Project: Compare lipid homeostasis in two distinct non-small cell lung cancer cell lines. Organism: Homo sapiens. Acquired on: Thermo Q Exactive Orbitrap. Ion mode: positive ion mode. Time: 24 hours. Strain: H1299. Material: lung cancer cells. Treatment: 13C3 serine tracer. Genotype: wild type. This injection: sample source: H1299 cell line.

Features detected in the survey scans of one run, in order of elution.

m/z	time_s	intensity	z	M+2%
810.754	936	4.1e5	-	-
619.652	936	3.4e5	-	-
995.730	936	1.8e5	-	-
894.696	937	1.7e6	1	-
628.551	937	9.9e5	-	-
671.614	937	1.5e6	-	-
994.727	938	2.9e5	-	-
841.716	938	1.5e6	1	62
534.326	939	2.2e5	2	-
679.431	939	2.1e5	-	-
906.260	939	1.4e6	-	-
828.685	940	1.4e6	1	14
907.260	940	1.3e6	1	44
876.684	940	5.9e5	1	-
882.695	940	2.8e5	-	-
836.696	940	2.2e5	-	-
863.697	940	1.9e5	-	-
814.714	941	6.5e5	-	-
597.545	941	5.0e5	1	-
906.696	941	3.2e5	1	-
635.501	941	2.1e5	-	-
802.633	941	1.7e6	1	66
927.901	941	8.1e5	-	-
1002.782	942	6.5e5	1	54
824.615	942	3.4e5	1	57
920.816	942	2.2e5	-	-
818.664	943	8.9e5	1	-
1024.764	943	2.3e5	-	-
970.726	943	1.9e5	1	-
603.533	944	1.6e6	1	7
912.851	944	1.5e6	-	-
923.891	944	1.1e6	-	-
926.898	944	8.2e5	-	-
704.633	944	7.4e5	-	-
701.685	944	7.0e5	-	-
928.904	944	6.9e5	-	-
902.702	944	5.4e5	1	-
922.822	944	2.3e5	-	-
929.908	944	7.3e5	1	-
753.428	944	5.5e5	1	-
